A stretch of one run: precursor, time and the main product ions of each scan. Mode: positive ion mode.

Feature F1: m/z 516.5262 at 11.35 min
270.2434 <100.0%>
298.2726 <67.5%>
311.9269 <25.2%>
226.9511 <23.6%>
326.3054 <23.6%>
513.3997 <19.8%>
243.8581 <16.2%>
425.4243 <16.2%>
135.0634 <15.6%>
315.0062 <15.6%>
249.0533 <15.3%>
214.1803 <14.6%>
487.2932 <14.0%>
445.7992 <13.7%>
514.4216 <13.7%>
514.4676 <13.7%>
321.2066 <13.1%>
198.2350 <12.7%>
216.9149 <12.4%>
475.7087 <12.1%>
226.2153 <11.8%>
242.9198 <11.8%>
383.0798 <11.8%>
445.8665 <11.5%>
515.0040 <11.5%>
221.1351 <11.1%>
249.1852 <11.1%>
278.1459 <11.1%>

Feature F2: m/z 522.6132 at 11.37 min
520.4316 <100.0%>
270.2423 <21.7%>
298.2724 <20.1%>
299.2752 <5.7%>
214.1734 <5.0%>
326.3076 <4.8%>
320.8609 <4.7%>
388.8499 <4.5%>
184.8877 <4.4%>
520.5823 <4.3%>

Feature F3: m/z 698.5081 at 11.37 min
226.9505 <100.0%>
430.9137 <61.9%>
498.8973 <41.6%>
362.9233 <22.9%>
566.8808 <22.4%>
696.5161 <21.5%>
311.2919 <18.9%>
696.0233 <17.5%>
158.9627 <16.4%>
696.9975 <12.7%>
172.1145 <12.5%>
649.8074 <12.0%>
199.0851 <11.5%>
431.9077 <11.3%>
669.9476 <10.9%>
693.7142 <10.4%>
197.2279 <10.2%>
650.4468 <10.2%>
294.9346 <9.9%>
460.3748 <9.5%>
561.1074 <9.2%>
695.6338 <9.2%>
444.2549 <9.0%>
567.8969 <8.8%>
404.9096 <8.5%>
696.6362 <8.5%>
560.1603 <8.3%>
629.4629 <8.3%>

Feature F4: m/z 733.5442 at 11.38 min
226.9491 <100.0%>
430.9131 <87.2%>
362.9236 <58.1%>
158.9619 <52.0%>
699.4966 <44.6%>
698.4828 <34.1%>
698.9907 <27.5%>
294.9422 <27.2%>
566.8947 <16.5%>
431.8974 <15.7%>
228.9534 <13.9%>
182.0089 <13.6%>
437.6900 <13.6%>
147.0578 <13.3%>
665.5407 <13.1%>
601.1969 <12.8%>
235.9710 <12.5%>
718.8763 <12.5%>
176.0607 <12.0%>
320.8611 <12.0%>
271.2400 <11.7%>
422.7161 <11.7%>
301.2100 <11.5%>
339.1879 <11.5%>
731.4156 <11.5%>
200.9539 <11.2%>
499.3821 <11.2%>
578.4111 <11.2%>

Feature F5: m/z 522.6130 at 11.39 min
520.4326 <100.0%>
298.2725 <26.8%>
270.2433 <25.7%>
480.5140 <7.4%>
270.3115 <7.2%>
271.2454 <6.2%>
226.9489 <6.1%>
299.2739 <5.8%>
271.3109 <5.1%>
326.3129 <5.1%>
242.2093 <4.6%>
320.9752 <4.3%>
519.4350 <4.2%>

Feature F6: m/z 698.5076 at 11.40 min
430.9131 <100.0%>
226.9514 <84.4%>
566.8900 <43.0%>
158.9634 <42.5%>
362.9287 <20.4%>
498.9046 <20.2%>
696.4935 <19.4%>
311.2914 <17.5%>
696.6297 <16.2%>
622.8624 <15.9%>
634.8683 <15.9%>
663.4426 <14.3%>
235.1281 <13.5%>
173.1499 <12.2%>
456.8462 <11.9%>
169.0450 <11.7%>
497.2632 <11.7%>
185.0742 <11.4%>
627.4050 <11.4%>
695.4553 <11.4%>
696.0184 <11.4%>
277.1482 <11.1%>
662.4589 <11.1%>
693.7246 <11.1%>
696.5617 <11.1%>
159.9669 <10.9%>
668.9282 <10.9%>
174.9403 <10.3%>

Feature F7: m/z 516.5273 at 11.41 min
226.9494 <100.0%>
298.2748 <84.6%>
270.2444 <79.7%>
242.9219 <61.8%>
488.4013 <53.7%>
243.9019 <47.2%>
410.2931 <45.5%>
226.2335 <44.7%>
126.1052 <43.1%>
452.3780 <42.3%>
243.9374 <41.5%>
221.8520 <38.2%>
354.3342 <35.8%>
381.2968 <35.0%>
191.9592 <33.3%>
214.1776 <33.3%>
319.7855 <33.3%>
323.2037 <33.3%>
495.9240 <33.3%>
128.9524 <32.5%>
326.2334 <31.7%>
454.7771 <31.7%>
513.8987 <31.7%>
355.3440 <30.9%>
397.2142 <30.9%>
513.4416 <29.3%>
441.3028 <28.5%>
447.3515 <28.5%>

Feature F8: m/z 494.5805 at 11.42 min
226.9501 <100.0%>
362.9230 <29.6%>
492.4443 <21.0%>
158.9618 <16.5%>
242.2813 <14.2%>
491.4383 <13.6%>
270.2388 <11.1%>
405.3097 <8.9%>
294.9363 <8.6%>
463.2651 <8.6%>
155.0323 <8.3%>
421.3298 <8.3%>
419.8728 <7.6%>
357.1436 <7.5%>
141.1551 <7.3%>
147.1228 <7.3%>
149.0285 <7.3%>
451.8151 <7.3%>
471.7947 <7.3%>
428.2282 <7.2%>
317.0934 <7.0%>
491.1842 <7.0%>
492.5068 <7.0%>
212.1175 <6.9%>
214.1162 <6.9%>
283.0862 <6.9%>
316.2790 <6.9%>
318.9423 <6.9%>

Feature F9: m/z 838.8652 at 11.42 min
226.9507 <100.0%>
566.8840 <28.5%>
634.8772 <21.6%>
702.8652 <18.5%>
430.9094 <17.4%>
362.9271 <15.0%>
836.5727 <11.5%>
635.8794 <10.0%>
228.9579 <9.6%>
498.8960 <9.1%>
770.8484 <9.0%>
346.1830 <8.1%>
158.9623 <7.4%>
348.1518 <7.3%>
407.9742 <7.0%>
408.9756 <6.9%>
308.9012 <6.3%>
797.3268 <6.1%>
566.9623 <5.9%>
768.6676 <5.9%>
157.0234 <5.8%>
703.8629 <5.7%>
835.5941 <5.7%>
135.0056 <5.5%>
367.0828 <5.5%>
382.3946 <5.4%>
836.6735 <5.4%>
397.3169 <5.3%>

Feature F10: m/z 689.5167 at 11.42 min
226.9505 <100.0%>
687.5316 <72.2%>
685.4338 <69.5%>
488.8652 <65.2%>
686.4318 <63.4%>
687.4504 <58.3%>
430.9130 <57.4%>
352.8943 <55.6%>
231.2049 <49.6%>
158.9641 <46.9%>
202.9842 <46.9%>
552.4950 <46.1%>
213.0140 <44.3%>
587.7855 <43.5%>
621.4679 <43.5%>
686.5167 <42.6%>
285.0482 <41.7%>
336.9483 <41.7%>
489.0475 <41.7%>
115.1151 <40.9%>
362.9208 <40.9%>
556.7644 <40.9%>
185.0496 <40.0%>
371.2389 <40.0%>
487.8556 <39.1%>
643.4359 <39.1%>
146.1180 <38.3%>
686.5983 <38.3%>

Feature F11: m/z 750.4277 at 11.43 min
709.3735 <100.0%>
710.3793 <61.6%>
226.9479 <30.9%>
712.3829 <28.2%>
711.3735 <25.7%>
746.8464 <20.0%>
693.3538 <18.6%>
748.4386 <16.7%>
747.8406 <15.6%>
430.9121 <12.3%>
748.8395 <10.9%>
711.6588 <10.2%>
716.9507 <10.2%>
747.5469 <10.2%>
158.9662 <9.6%>
446.9218 <9.6%>
50.0425 <9.2%>
679.4421 <9.2%>
257.1131 <8.8%>
482.8709 <8.6%>
310.9085 <8.4%>
746.2462 <8.4%>
747.9160 <8.4%>
505.2643 <8.3%>
574.6310 <8.3%>
624.2829 <8.3%>
293.0835 <8.1%>
336.9227 <8.1%>

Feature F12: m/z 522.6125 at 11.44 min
520.4318 <100.0%>
298.2747 <21.5%>
270.2407 <19.6%>
271.3173 <11.9%>
226.9514 <11.4%>
320.8665 <8.6%>
184.8882 <8.3%>
271.2464 <7.9%>
431.3442 <7.9%>
481.5197 <7.9%>
282.3155 <7.8%>
388.8577 <7.3%>
519.4088 <7.2%>
520.5800 <7.2%>
299.2768 <6.6%>
441.2953 <6.1%>
519.0644 <5.9%>
299.9961 <5.6%>
480.5074 <5.6%>
184.9446 <5.5%>
481.3649 <5.5%>
105.0788 <5.4%>
113.1342 <5.2%>
200.9546 <5.2%>
507.7336 <5.2%>
302.1023 <5.1%>
369.1915 <4.9%>
454.9563 <4.9%>

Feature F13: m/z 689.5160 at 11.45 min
686.4383 <100.0%>
362.9261 <75.0%>
226.9730 <69.0%>
353.2322 <63.0%>
685.4371 <60.0%>
216.8891 <59.0%>
297.1662 <56.0%>
214.1525 <52.0%>
244.1654 <50.0%>
308.9615 <50.0%>
488.8779 <49.0%>
482.9423 <48.0%>
626.0411 <48.0%>
174.9565 <46.0%>
556.2590 <45.0%>
420.8798 <44.0%>
554.8988 <44.0%>
242.9182 <43.0%>
352.7947 <43.0%>
620.5216 <43.0%>
223.1288 <42.0%>
687.5240 <42.0%>
185.1287 <41.0%>
489.3130 <41.0%>
566.8740 <40.0%>
374.8336 <39.0%>
494.5653 <39.0%>
146.1160 <38.0%>

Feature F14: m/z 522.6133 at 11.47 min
520.4337 <100.0%>
298.2727 <20.5%>
388.8501 <20.5%>
270.2421 <19.6%>
270.3106 <14.9%>
520.5762 <14.2%>
519.3622 <12.2%>
271.2500 <11.2%>
480.5036 <10.2%>
335.2901 <8.2%>
519.8579 <7.8%>
519.5748 <7.7%>
299.2742 <7.6%>
489.3450 <7.4%>
184.8911 <7.3%>
483.9455 <7.3%>
341.0214 <7.2%>
489.4155 <6.9%>
362.9391 <6.8%>
384.1810 <6.8%>
238.1136 <6.6%>
386.1862 <6.6%>
282.3115 <6.5%>
452.4099 <6.5%>
519.3320 <6.4%>
256.8944 <6.1%>
317.9923 <6.1%>
428.7495 <6.1%>

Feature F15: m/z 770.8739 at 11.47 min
226.9523 <100.0%>
634.8759 <77.4%>
430.9137 <60.0%>
362.9250 <46.6%>
498.9001 <44.4%>
566.8887 <32.9%>
702.8646 <31.8%>
363.9385 <17.9%>
636.8832 <14.8%>
522.5914 <13.1%>
158.9665 <12.3%>
228.9545 <12.3%>
763.1425 <11.5%>
132.0949 <10.1%>
230.1514 <10.1%>
90.9753 <9.9%>
439.1544 <9.9%>
703.8690 <9.9%>
500.8618 <9.6%>
711.8113 <9.6%>
427.8682 <9.4%>
640.4445 <9.2%>
704.8627 <9.2%>
267.9835 <9.0%>
584.4885 <9.0%>
336.0157 <8.6%>
449.4013 <8.6%>
635.0271 <8.4%>

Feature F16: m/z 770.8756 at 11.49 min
226.9509 <100.0%>
430.9109 <69.0%>
498.9021 <60.7%>
566.8884 <56.5%>
362.9251 <34.1%>
634.8809 <31.9%>
702.8630 <19.4%>
158.9642 <17.4%>
294.9461 <9.2%>
352.9000 <8.9%>
699.4730 <7.9%>
473.0974 <7.6%>
431.9221 <7.0%>
158.0182 <6.6%>
122.9391 <6.5%>
228.9546 <6.1%>
474.0738 <6.1%>
766.4935 <6.0%>
130.9628 <5.9%>
345.1598 <5.7%>
352.8065 <5.6%>
541.2684 <5.6%>
567.8886 <5.6%>
90.9743 <5.5%>
171.0646 <5.3%>
227.9507 <5.3%>
242.9279 <5.3%>
391.1628 <5.3%>

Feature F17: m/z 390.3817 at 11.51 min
149.0219 <100.0%>
370.8266 <90.1%>
251.1599 <62.9%>
306.8948 <58.0%>
350.2805 <56.8%>
308.1126 <55.5%>
184.8854 <54.3%>
349.2757 <54.3%>
296.3097 <53.1%>
344.7864 <53.1%>
350.7984 <53.1%>
388.0950 <53.1%>
254.9808 <51.8%>
238.2578 <50.6%>
320.8618 <48.1%>
109.8815 <46.9%>
201.9968 <46.9%>
252.8755 <46.9%>
158.9682 <45.7%>
349.2422 <45.7%>
352.8087 <43.2%>
253.8745 <42.0%>

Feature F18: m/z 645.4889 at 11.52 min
643.5297 <100.0%>
226.9532 <94.7%>
317.2154 <86.8%>
559.3925 <85.5%>
642.4401 <73.7%>
372.6913 <72.3%>
145.1389 <69.7%>
517.4298 <61.8%>
642.9174 <61.8%>
102.0314 <60.5%>
458.3632 <60.5%>
158.9576 <59.2%>
243.9462 <59.2%>
332.1998 <59.2%>
528.4559 <59.2%>
562.8831 <57.9%>
430.9236 <56.6%>
440.9532 <56.6%>
642.4677 <56.6%>
374.9113 <54.0%>
547.3969 <54.0%>
642.3843 <54.0%>
439.1632 <52.6%>
535.9573 <52.6%>
611.4252 <52.6%>
642.5455 <52.6%>
227.9526 <51.3%>
233.0763 <51.3%>

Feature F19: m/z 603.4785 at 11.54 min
226.9510 <100.0%>
362.9239 <48.7%>
601.4651 <34.5%>
600.3653 <31.9%>
430.9175 <29.8%>
158.9667 <29.3%>
431.9092 <29.3%>
536.5014 <27.7%>
544.5887 <25.1%>
503.5017 <23.6%>
531.5165 <23.6%>
291.2007 <23.0%>
386.1884 <23.0%>
532.1591 <22.5%>
235.1229 <20.9%>
567.4014 <20.9%>
371.1718 <20.4%>
513.4679 <20.4%>
573.8329 <20.4%>
320.2283 <19.9%>
404.3108 <19.9%>
533.3303 <19.9%>
243.9371 <19.4%>
457.1799 <19.4%>
600.6166 <18.3%>
600.5500 <17.8%>
601.6107 <15.2%>
601.5262 <14.7%>

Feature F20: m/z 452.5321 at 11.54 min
216.9292 <100.0%>
449.3703 <98.2%>
189.0596 <94.5%>
189.0897 <92.7%>
450.3726 <92.7%>
259.0229 <90.9%>
450.2499 <90.9%>
180.9882 <89.1%>
187.0375 <89.1%>
178.9859 <74.5%>
385.1996 <74.5%>
184.8894 <67.3%>
318.8623 <67.3%>
218.9165 <65.5%>
314.9690 <65.5%>
419.4137 <60.0%>

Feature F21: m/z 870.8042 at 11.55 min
226.9516 <100.0%>
158.9658 <20.8%>
566.8935 <19.3%>
362.9273 <16.5%>
430.9175 <15.6%>
868.5869 <13.7%>
702.8646 <13.5%>
634.8792 <13.2%>
593.2769 <11.6%>
866.5585 <10.1%>
218.9342 <9.2%>
498.8928 <8.2%>
422.8856 <8.0%>
866.6136 <8.0%>
703.8591 <7.6%>
352.1529 <7.5%>
739.8980 <7.5%>
190.0596 <7.3%>
226.9984 <7.3%>
294.9378 <7.3%>
301.1457 <7.3%>
337.8566 <7.3%>
465.2056 <7.3%>
866.2856 <7.3%>
151.0867 <7.1%>
161.1656 <7.1%>
446.8905 <7.1%>
562.4681 <7.1%>

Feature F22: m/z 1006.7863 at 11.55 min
226.9517 <100.0%>
430.9177 <31.9%>
227.9588 <19.9%>
362.9323 <19.0%>
498.9142 <16.1%>
294.9456 <14.4%>
702.8709 <13.3%>
226.9834 <12.2%>
947.7482 <12.2%>
906.8051 <11.3%>
940.5635 <10.8%>
205.1543 <10.4%>
838.8363 <10.2%>
873.3224 <10.2%>
556.8378 <10.0%>
634.8981 <10.0%>
703.8907 <10.0%>
940.8257 <10.0%>
317.2369 <9.7%>
420.8787 <9.7%>
489.8822 <9.7%>
732.7216 <9.3%>
871.7706 <9.3%>
423.3195 <9.1%>
495.0445 <9.1%>
508.5696 <9.1%>
158.9646 <8.9%>
396.8708 <8.9%>

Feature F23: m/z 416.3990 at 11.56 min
349.1866 <100.0%>
113.1069 <89.6%>
270.0527 <85.4%>
337.3556 <83.4%>
171.1401 <81.3%>
384.2043 <81.3%>
141.1298 <79.2%>
263.3032 <77.1%>
156.0457 <75.0%>
351.1788 <75.0%>
368.3920 <75.0%>
413.3194 <73.0%>
414.2741 <54.2%>

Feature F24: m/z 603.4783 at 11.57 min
601.4482 <100.0%>
226.9553 <51.0%>
158.9652 <31.1%>
601.5030 <24.3%>
295.2180 <23.4%>
371.1590 <22.5%>
600.8818 <22.5%>
365.9417 <22.1%>
573.3466 <21.3%>
130.0739 <20.0%>
227.9647 <20.0%>
472.9027 <20.0%>
520.5808 <20.0%>
584.4546 <19.6%>
459.3353 <19.2%>
122.0955 <18.3%>
291.1939 <18.3%>
334.9913 <18.3%>
455.3690 <18.3%>
325.1146 <17.9%>
502.4988 <17.9%>
264.9299 <17.4%>
477.3010 <17.4%>
542.4359 <17.4%>
308.8852 <16.6%>
370.3211 <16.6%>
258.1397 <16.2%>
561.3688 <16.2%>

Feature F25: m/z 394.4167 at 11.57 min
226.9471 <100.0%>
158.9697 <55.8%>
213.1080 <52.9%>
213.1989 <52.9%>
356.2538 <51.9%>
111.1178 <47.1%>
184.1691 <45.2%>
310.0019 <45.2%>
240.7277 <43.3%>
226.2177 <42.3%>
243.9494 <42.3%>
180.9775 <39.4%>
296.3372 <39.4%>
389.2917 <38.5%>
198.1877 <37.5%>
226.9863 <34.6%>
254.2569 <34.6%>
282.2745 <34.6%>
341.3440 <34.6%>
212.1910 <33.6%>
311.3102 <33.6%>
199.1953 <32.7%>
391.3658 <31.7%>

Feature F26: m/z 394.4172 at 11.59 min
198.1855 <100.0%>
226.9492 <93.3%>
128.1474 <76.0%>
173.0955 <70.7%>
156.1724 <69.3%>
226.2186 <69.3%>
212.1996 <68.0%>
158.9678 <62.7%>
241.2558 <62.7%>
199.1841 <57.3%>
368.8275 <57.3%>
254.2473 <56.0%>
130.1602 <54.7%>
315.1559 <54.7%>
240.2319 <53.3%>
355.2552 <46.7%>

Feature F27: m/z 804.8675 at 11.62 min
226.9514 <100.0%>
362.9243 <33.7%>
430.9136 <29.2%>
498.8977 <22.9%>
634.8729 <17.8%>
158.9639 <16.5%>
566.8845 <13.8%>
146.1158 <12.7%>
361.2337 <11.9%>
446.2959 <11.7%>
493.2865 <10.6%>
641.1271 <10.0%>
227.9610 <9.7%>
294.9265 <9.7%>
737.3426 <9.7%>
272.2538 <9.3%>
428.9293 <9.3%>
228.9475 <9.1%>
404.9378 <8.9%>
588.3801 <8.7%>
668.8101 <8.7%>
566.8212 <8.5%>
740.8493 <8.5%>
740.9783 <8.5%>
283.2541 <8.3%>
363.9257 <8.1%>
407.3481 <8.1%>
424.1044 <8.1%>

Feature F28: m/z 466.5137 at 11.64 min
463.3766 <100.0%>
464.3754 <60.3%>
464.5113 <46.9%>
464.4361 <43.6%>
226.9451 <41.9%>
385.2140 <31.8%>
228.2242 <30.7%>
447.4066 <27.9%>
394.4076 <27.4%>
144.0784 <26.3%>
158.9632 <26.3%>
449.8302 <26.3%>
463.9216 <26.3%>
214.2448 <25.7%>
435.3372 <25.7%>
463.2837 <25.1%>
463.7924 <25.1%>
293.7181 <24.6%>
230.9816 <24.0%>
220.9935 <23.5%>
119.9847 <22.9%>
247.1575 <22.9%>
463.0305 <22.9%>
363.9221 <22.3%>
383.3338 <21.8%>
252.8746 <21.2%>
456.8636 <20.7%>
463.4386 <20.7%>

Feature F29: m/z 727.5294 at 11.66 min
685.4337 <100.0%>
158.9632 <44.0%>
320.8615 <38.9%>
686.4517 <33.5%>
358.4045 <24.5%>
226.9505 <24.1%>
604.8577 <21.8%>
697.1575 <21.0%>
159.9624 <18.7%>
656.9804 <18.3%>
267.0518 <17.9%>
374.8488 <17.9%>
662.4494 <17.5%>
709.5704 <17.1%>
280.2547 <16.7%>
467.4603 <16.7%>
659.4412 <16.7%>
660.3102 <16.7%>
362.9510 <16.0%>
430.8935 <16.0%>
389.2161 <15.6%>
457.8298 <15.6%>
689.5544 <15.6%>
318.8755 <15.2%>
422.9007 <15.2%>
521.8696 <15.2%>
321.8611 <14.8%>
389.8563 <14.8%>

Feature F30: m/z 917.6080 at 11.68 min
565.2441 <100.0%>
579.2562 <99.7%>
639.2811 <99.1%>
607.2529 <83.6%>
885.5499 <51.8%>
552.2673 <45.4%>
580.2597 <45.0%>
640.2856 <37.7%>
521.2499 <34.3%>
608.2474 <32.3%>
226.9483 <31.0%>
606.2510 <28.5%>
480.2540 <28.4%>
566.2464 <25.9%>
886.5546 <23.9%>
503.2444 <23.6%>
553.2781 <22.1%>
465.2317 <20.1%>
504.2498 <18.8%>
520.2422 <18.4%>
858.5596 <17.7%>
641.2759 <17.4%>
547.2349 <17.2%>
799.5493 <17.2%>
522.5912 <15.9%>
362.9225 <15.4%>
843.5417 <13.6%>
477.2552 <13.0%>

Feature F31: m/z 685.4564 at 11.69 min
683.4348 <100.0%>
362.9257 <38.9%>
638.5602 <37.7%>
53.0758 <35.9%>
129.9828 <32.3%>
379.9749 <31.1%>
359.1243 <30.6%>
643.3514 <30.0%>
361.1636 <29.4%>
404.9260 <29.4%>
401.1706 <28.7%>
383.0650 <28.1%>
100.8806 <27.6%>
158.9597 <27.6%>
683.0689 <27.6%>
683.0325 <25.8%>
508.5270 <25.2%>
608.4012 <25.2%>
539.2180 <24.6%>
130.1621 <24.0%>
181.1751 <24.0%>
640.4876 <24.0%>
635.8928 <23.4%>
338.9500 <22.2%>
410.8540 <22.2%>
430.9266 <21.6%>
681.5667 <21.6%>
682.7465 <21.6%>

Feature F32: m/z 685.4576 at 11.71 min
226.9511 <100.0%>
158.9649 <64.4%>
682.6295 <46.1%>
430.9161 <45.6%>
683.4366 <41.1%>
683.7041 <40.0%>
683.5253 <39.4%>
682.1183 <33.9%>
379.9232 <33.3%>
547.0888 <33.3%>
647.0167 <32.8%>
683.6218 <32.8%>
652.2307 <31.1%>

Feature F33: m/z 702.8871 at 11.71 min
430.9125 <100.0%>
226.9521 <85.4%>
698.9835 <28.7%>
498.9033 <27.3%>
158.9622 <27.0%>
362.9263 <24.3%>
431.9171 <13.0%>
432.9222 <12.4%>
699.9956 <11.6%>
663.4520 <10.8%>
566.8874 <10.5%>
499.9093 <9.9%>
495.8851 <8.2%>
551.3313 <8.1%>
186.9174 <7.8%>
161.0188 <7.5%>
592.4474 <7.3%>
362.9702 <7.2%>
227.9523 <7.0%>
682.6225 <7.0%>
427.8632 <6.7%>
566.9547 <6.7%>
669.4430 <6.6%>
94.0778 <6.3%>
289.1057 <6.3%>
419.2097 <6.3%>
297.0976 <6.1%>
353.6999 <6.1%>

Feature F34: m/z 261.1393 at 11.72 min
259.2787 <100.0%>
178.9882 <92.9%>
248.1376 <66.2%>
178.9297 <59.1%>
180.9879 <54.9%>
259.0993 <49.3%>

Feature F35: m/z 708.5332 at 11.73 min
495.2643 <100.0%>
663.4528 <81.8%>
551.3308 <62.4%>
664.4548 <44.1%>
496.2665 <37.5%>
439.2023 <28.8%>
552.3340 <25.9%>
607.3929 <19.1%>
226.9517 <11.3%>
705.4720 <10.3%>
608.3989 <10.1%>
665.4539 <9.4%>
497.2780 <9.1%>
666.4618 <8.1%>
158.9652 <7.7%>
706.5010 <7.6%>
371.1638 <7.1%>
440.2061 <6.6%>
432.9182 <6.5%>
305.9466 <5.6%>
553.3276 <5.6%>
336.9308 <5.2%>
504.8675 <5.0%>
520.6066 <5.0%>
663.6315 <5.0%>
255.1677 <4.9%>
430.9142 <4.8%>
702.8774 <4.8%>

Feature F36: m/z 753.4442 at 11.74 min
685.4361 <100.0%>
686.4355 <44.4%>
711.3804 <36.5%>
710.3746 <21.8%>
712.3856 <17.7%>
226.9529 <16.0%>
709.3699 <15.2%>
430.9193 <11.9%>
703.4411 <11.3%>
750.5305 <10.5%>
687.4390 <10.2%>
447.8854 <9.5%>
415.2827 <9.1%>
263.1281 <8.9%>
357.1736 <8.8%>
244.9319 <8.5%>
158.9660 <8.1%>
749.5038 <8.1%>
309.2167 <7.8%>
362.9130 <7.8%>
94.0642 <7.4%>
331.1552 <7.2%>
423.2936 <7.0%>
566.8808 <6.9%>
618.8319 <6.9%>
433.1685 <6.7%>
443.2870 <6.7%>
389.8445 <6.4%>

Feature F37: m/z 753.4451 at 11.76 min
685.4362 <100.0%>
686.4418 <66.9%>
709.3758 <25.2%>
711.3778 <23.4%>
710.3875 <22.5%>
226.9518 <20.1%>
687.4442 <17.6%>
430.9139 <15.4%>
498.9044 <14.6%>
688.4458 <11.8%>
270.9816 <8.2%>
404.9102 <7.6%>
566.8883 <7.6%>
736.5870 <7.2%>
198.9563 <6.8%>
363.2203 <6.3%>
158.9637 <6.2%>
642.9278 <6.2%>
682.4973 <6.2%>
688.5308 <6.2%>
687.1024 <6.1%>
749.5733 <6.1%>
354.9021 <5.9%>
621.4156 <5.8%>
343.1249 <5.6%>
503.9648 <5.6%>
568.8940 <5.6%>
466.2135 <5.5%>

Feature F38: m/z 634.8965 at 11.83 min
226.9522 <100.0%>
430.9118 <78.0%>
362.9268 <58.0%>
158.9650 <55.4%>
498.8958 <22.3%>
431.9156 <18.9%>
294.9384 <15.6%>
188.9607 <11.6%>
632.8964 <11.1%>
483.5507 <10.7%>
203.1238 <9.8%>
599.3846 <9.8%>
255.2889 <9.0%>
632.4305 <9.0%>
225.0026 <8.8%>
363.9286 <8.8%>
212.9625 <8.6%>
599.8378 <8.6%>
226.8031 <8.4%>
502.0016 <8.4%>
597.5499 <8.3%>
631.3849 <8.3%>
563.1281 <8.1%>
632.5561 <8.1%>
158.0205 <7.9%>
227.9536 <7.9%>
401.9408 <7.7%>
499.3656 <7.7%>

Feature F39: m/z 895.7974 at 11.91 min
226.9499 <100.0%>
893.6277 <52.5%>
216.9245 <33.7%>
608.7363 <31.6%>
235.1278 <28.1%>
352.8213 <26.0%>
315.1629 <25.0%>
420.8727 <24.5%>
295.9416 <24.0%>
352.9053 <24.0%>
425.1306 <24.0%>
353.1428 <23.5%>
446.9110 <23.5%>
489.8640 <23.5%>
669.4501 <23.0%>
727.4997 <23.0%>
362.9313 <22.5%>
233.9007 <21.9%>
556.8793 <21.9%>
807.4973 <21.9%>
244.1482 <21.4%>
423.1225 <20.9%>
770.8751 <20.9%>
158.9628 <20.4%>
521.2934 <20.4%>
610.8887 <20.4%>
692.7679 <20.4%>
827.7215 <20.4%>

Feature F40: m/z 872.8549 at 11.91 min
226.9498 <100.0%>
430.9107 <41.1%>
362.9288 <22.9%>
158.9650 <20.1%>
227.9625 <18.8%>
566.8917 <16.5%>
870.7213 <15.0%>
363.9304 <12.4%>
293.7733 <11.8%>
702.8776 <11.6%>
205.1141 <11.3%>
447.8917 <11.1%>
181.0523 <10.7%>
359.8495 <10.5%>
431.9221 <10.5%>
159.9778 <10.1%>
279.2367 <10.1%>
838.5199 <10.1%>
737.8254 <9.9%>
870.5882 <9.9%>
211.0098 <9.4%>
508.5819 <9.4%>
802.7988 <9.4%>
869.8141 <9.4%>
608.8640 <9.2%>
534.4102 <9.0%>
465.2007 <8.8%>
838.8212 <8.8%>

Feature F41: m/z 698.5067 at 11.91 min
226.9523 <100.0%>
430.9169 <54.1%>
566.8927 <41.4%>
362.9282 <28.9%>
498.9032 <27.7%>
158.9640 <26.6%>
634.8759 <13.3%>
414.3958 <12.1%>
360.9489 <10.0%>
249.1140 <9.8%>
90.9776 <9.4%>
371.1599 <9.2%>
492.5720 <9.2%>
497.0916 <9.2%>
456.8475 <8.8%>
498.9568 <8.8%>
559.5311 <8.6%>
633.5237 <8.6%>
658.6046 <8.6%>
353.0082 <8.4%>
599.3606 <8.4%>
294.9377 <8.2%>
629.4876 <8.2%>
445.2539 <8.0%>
542.9361 <8.0%>
665.9329 <8.0%>
669.4891 <8.0%>
213.1718 <7.8%>

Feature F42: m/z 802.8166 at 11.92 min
226.9518 <100.0%>
498.8969 <36.3%>
430.9163 <26.3%>
362.9232 <24.0%>
158.9622 <19.1%>
634.8782 <15.7%>
566.8885 <11.9%>
227.9572 <10.8%>
765.4411 <10.7%>
128.0955 <9.7%>
420.7762 <9.7%>
441.2957 <9.0%>
445.3390 <9.0%>
339.2366 <8.8%>
669.1824 <8.7%>
139.0898 <8.5%>
285.1939 <8.3%>
389.8963 <8.1%>
685.4701 <8.1%>
439.1497 <7.9%>
592.5207 <7.9%>
694.1408 <7.8%>
136.1136 <7.4%>
526.8466 <7.4%>
532.8518 <7.4%>
115.1092 <7.2%>
498.9524 <7.2%>
559.5170 <7.2%>

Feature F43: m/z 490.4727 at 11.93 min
226.9436 <100.0%>
487.3174 <93.2%>
488.3341 <87.5%>
488.4534 <78.4%>
488.4018 <63.6%>
218.9218 <62.5%>
226.9669 <61.3%>
273.1017 <56.8%>
140.1099 <55.7%>
230.9320 <54.5%>
487.3615 <54.5%>
381.2755 <52.3%>
391.6696 <52.3%>
357.1442 <50.0%>
488.8333 <50.0%>
289.9074 <46.6%>
354.8943 <46.6%>
451.3635 <46.6%>
185.1312 <45.4%>
240.2641 <45.4%>
246.1823 <45.4%>
425.4252 <45.4%>
463.7887 <45.4%>
266.9379 <43.2%>
344.2536 <42.0%>
449.3871 <42.0%>
243.1661 <39.8%>
421.2262 <34.1%>

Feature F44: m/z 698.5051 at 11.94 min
226.9507 <100.0%>
362.9229 <45.3%>
430.9123 <45.3%>
158.9641 <28.1%>
566.8854 <24.7%>
498.8920 <19.3%>
311.2916 <13.5%>
634.8776 <13.5%>
363.9287 <10.1%>
207.8703 <9.9%>
224.9724 <9.9%>
620.9127 <9.7%>
695.7026 <9.4%>
695.4898 <9.2%>
472.9273 <9.0%>
371.2396 <8.8%>
681.4571 <8.8%>
696.6294 <8.8%>
295.0838 <8.6%>
333.2007 <8.6%>
561.4001 <8.6%>
628.4527 <8.4%>
397.0400 <8.2%>
508.9040 <8.2%>
696.1331 <8.2%>
171.0329 <8.1%>
200.9540 <8.1%>
696.4534 <7.9%>

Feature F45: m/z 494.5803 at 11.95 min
226.9510 <100.0%>
491.4628 <37.4%>
362.9273 <27.6%>
492.4651 <24.0%>
158.9642 <16.5%>
294.9384 <15.4%>
491.4076 <14.8%>
430.9093 <10.5%>
492.5430 <9.5%>
357.1508 <7.3%>
198.1177 <6.2%>
492.4000 <5.9%>
437.2656 <5.8%>
471.7838 <5.8%>
491.2907 <5.8%>
470.0363 <5.5%>
213.1392 <5.4%>
418.4189 <5.2%>
102.1034 <5.1%>
464.8273 <5.1%>
490.7484 <5.1%>
448.3497 <5.0%>
124.0156 <4.9%>
256.9572 <4.9%>
272.3162 <4.9%>
352.8951 <4.9%>
492.8137 <4.9%>
73.0710 <4.8%>

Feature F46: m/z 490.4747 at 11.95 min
488.3251 <100.0%>
488.3643 <68.2%>
216.9189 <59.3%>
270.3200 <49.6%>
218.9186 <46.9%>
378.0957 <46.0%>
356.1399 <45.1%>
352.9073 <42.5%>
343.6630 <41.6%>
488.4799 <39.8%>
357.8958 <39.0%>
242.2576 <38.1%>
449.1802 <38.1%>
488.2564 <38.1%>
185.1149 <37.2%>
281.1413 <37.2%>
456.7783 <37.2%>
487.2593 <37.2%>
450.3070 <36.3%>
488.4378 <36.3%>
126.9603 <35.4%>
488.5269 <35.4%>
459.2868 <33.6%>
147.9957 <32.8%>
429.3744 <32.8%>
242.2855 <31.9%>
371.1972 <31.9%>
243.2870 <31.0%>

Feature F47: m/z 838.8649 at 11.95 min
226.9519 <100.0%>
702.8629 <39.0%>
566.8901 <35.9%>
158.9630 <31.8%>
430.9168 <30.2%>
770.8520 <17.9%>
703.8598 <16.8%>
362.9239 <15.2%>
634.8805 <14.6%>
294.9312 <11.2%>
164.9231 <10.7%>
635.8700 <10.5%>
195.0347 <10.3%>
702.0789 <9.9%>
90.9787 <9.7%>
226.8926 <9.4%>
304.1147 <9.4%>
431.9182 <9.0%>
356.1849 <8.8%>
415.8665 <8.5%>
498.9067 <8.5%>
452.2896 <8.3%>
227.9729 <8.1%>
436.8704 <8.1%>
588.5441 <8.1%>
707.4775 <7.8%>
498.9510 <7.6%>
227.9519 <7.4%>

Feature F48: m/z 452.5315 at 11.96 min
450.4687 <100.0%>
385.2607 <92.6%>
317.1967 <87.1%>
190.9763 <85.2%>
226.9485 <77.8%>
187.0368 <74.1%>
365.1339 <74.1%>
371.1666 <74.1%>
379.3582 <72.2%>
256.2900 <66.7%>
413.2635 <63.0%>

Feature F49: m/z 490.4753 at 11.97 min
488.8193 <100.0%>
226.9562 <85.4%>
488.4787 <80.9%>
352.8974 <75.3%>
453.5050 <69.6%>
405.3542 <64.1%>
164.0986 <62.9%>
217.9539 <62.9%>
422.2376 <55.1%>
446.8887 <55.1%>
158.9696 <53.9%>
198.9560 <53.9%>
257.1964 <51.7%>
350.7526 <49.4%>
362.9279 <49.4%>
442.6960 <49.4%>
286.9905 <48.3%>
465.7104 <48.3%>
488.4420 <48.3%>
170.9521 <47.2%>
242.2854 <47.2%>
347.2617 <46.1%>
425.1541 <46.1%>
447.4455 <46.1%>
448.8718 <44.9%>
488.3302 <44.9%>
270.3247 <43.8%>
359.2448 <43.8%>

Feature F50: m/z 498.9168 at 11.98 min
226.9508 <100.0%>
496.5739 <23.9%>
495.5676 <23.7%>
362.9255 <21.1%>
158.9640 <10.0%>
294.9368 <9.3%>
430.9353 <8.4%>
496.8218 <5.6%>
497.3613 <4.7%>
364.9589 <4.6%>
496.3344 <4.5%>
197.9776 <4.4%>
227.9561 <4.4%>
495.3304 <4.4%>
137.0854 <4.2%>
95.0840 <4.1%>
228.9508 <4.0%>
243.2963 <4.0%>
461.3617 <4.0%>

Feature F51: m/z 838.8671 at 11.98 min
226.9525 <100.0%>
566.8888 <24.4%>
430.9120 <17.4%>
702.8624 <16.9%>
158.9646 <16.3%>
362.9229 <15.4%>
634.8732 <14.5%>
498.8944 <14.1%>
703.8620 <11.2%>
770.8618 <7.7%>
566.7025 <5.6%>
704.8545 <5.4%>
766.8380 <5.4%>
173.0778 <5.3%>
177.1238 <5.3%>
438.5190 <5.2%>
227.9517 <4.9%>
698.9813 <4.9%>
294.9321 <4.6%>
752.8230 <4.6%>
245.1529 <4.5%>
377.2757 <4.4%>
431.9241 <4.4%>
376.6923 <4.3%>
447.3516 <4.3%>
181.1241 <4.1%>

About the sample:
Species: Cyanobacteria
MS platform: maXis
Preparation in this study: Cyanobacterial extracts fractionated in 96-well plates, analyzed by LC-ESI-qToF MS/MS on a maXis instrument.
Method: LC-ESI-qToF MS/MS, maXis
Title: Cyanobacteria
